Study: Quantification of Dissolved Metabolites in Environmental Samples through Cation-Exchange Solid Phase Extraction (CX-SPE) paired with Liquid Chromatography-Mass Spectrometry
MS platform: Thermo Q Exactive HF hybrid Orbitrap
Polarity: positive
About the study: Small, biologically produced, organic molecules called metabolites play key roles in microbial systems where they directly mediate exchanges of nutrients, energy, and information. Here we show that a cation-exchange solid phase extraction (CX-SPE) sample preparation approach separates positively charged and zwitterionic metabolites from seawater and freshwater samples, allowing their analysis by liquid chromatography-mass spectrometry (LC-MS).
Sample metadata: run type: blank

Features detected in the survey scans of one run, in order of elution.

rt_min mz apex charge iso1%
0.09 167.093 6.8e4 - -
0.09 115.050 6.2e4 - -
0.11 138.066 6.5e4 - -
0.11 227.447 6.5e4 - -
0.11 148.112 5.3e4 - -
0.11 134.071 4.5e4 - -
0.11 153.077 4.2e4 - -
0.12 150.103 6.2e4 - -
0.12 144.102 6.1e4 - -
0.12 128.107 5.4e4 - -
0.12 82.066 4.6e4 - -
0.12 113.046 4.4e4 - -
0.12 91.042 3.6e4 - -
0.12 127.062 2.7e4 - -
0.14 394.189 6.4e4 - -
0.14 294.010 5.5e4 - -
0.14 130.134 5.2e4 - -
0.14 381.238 5.1e4 - -
0.14 127.050 3.8e4 - -
0.14 103.051 3.2e4 - -
0.14 162.907 2.9e4 - -
0.15 252.138 4.8e4 - -
0.15 334.002 4.7e4 - -
0.15 340.072 2.6e4 - -
0.15 137.071 2.2e4 - -
0.17 398.125 5.3e4 - -
0.17 252.123 2.6e4 - -
0.17 227.440 2.0e4 - -
0.18 442.275 5.6e4 - -
0.18 398.265 5.1e4 - -
0.18 394.234 4.2e4 - -
0.18 288.207 3.1e4 - -
0.18 382.222 2.0e4 - -
0.18 150.112 2.0e4 - -
0.20 316.175 4.2e4 - -
0.20 108.056 2.5e4 - -
0.20 185.129 2.0e4 - -
0.20 127.075 1.7e4 - -
0.23 373.995 2.8e4 - -
0.23 161.096 1.8e4 - -
0.25 126.078 3.7e4 - -
0.25 144.081 3.4e4 - -
0.25 297.192 2.2e4 - -
0.26 108.081 4.7e4 - -
0.26 101.079 4.1e4 - -
0.26 449.338 3.7e4 - -
0.26 179.064 3.4e4 - -
0.26 211.294 2.5e4 - -
0.26 247.166 2.3e4 - -
0.26 111.081 2.0e4 - -
0.28 91.051 5.6e4 - -
0.28 134.097 4.6e4 - -
0.28 215.103 2.2e4 - -
0.28 313.143 2.2e4 - -
0.28 493.327 2.1e4 - -
0.28 156.138 1.8e4 - -
0.28 170.118 1.8e4 - -
0.28 226.211 1.7e4 - -
0.28 156.102 1.6e4 - -
0.30 166.975 7.1e4 - -
0.30 144.928 4.4e4 - -
0.30 90.011 3.6e4 - -
0.30 295.025 3.0e4 - -
0.30 165.139 2.1e4 - -
0.32 130.065 2.9e4 - -
0.32 94.025 2.8e4 - -
0.32 411.261 2.2e4 - -
0.32 245.079 2.0e4 - -
0.33 256.059 6.8e4 - -
0.33 252.025 2.4e4 - -
0.33 406.056 2.0e4 - -
0.33 116.082 1.7e4 - -
0.35 198.149 2.2e4 - -
0.35 106.066 2.2e4 - -
0.35 234.185 2.2e4 - -
0.35 149.117 2.1e4 - -
0.35 154.086 2.0e4 - -
0.35 194.129 2.0e4 - -
0.35 123.117 1.5e4 - -
0.36 195.088 3.1e4 - -
0.36 300.195 2.5e4 - -
0.36 317.171 2.1e4 - -
0.38 89.060 2.0e4 - -
0.39 82.945 2.1e4 - -
0.39 124.112 2.0e4 - -
0.41 78.956 2.8e4 - -
0.41 155.118 1.9e4 - -
0.41 388.196 1.8e4 - -
0.42 298.176 2.8e4 - -
0.42 71.050 2.6e4 - -
0.42 314.018 2.4e4 - -
0.42 288.144 1.8e4 - -
0.42 258.243 1.7e4 - -
0.42 452.321 1.7e4 - -
0.44 110.080 2.2e4 - -
0.44 286.213 2.1e4 - -
0.44 105.070 1.7e4 - -
0.44 392.191 1.6e4 - -
0.46 370.186 1.7e4 - -
0.47 251.223 2.3e4 - -
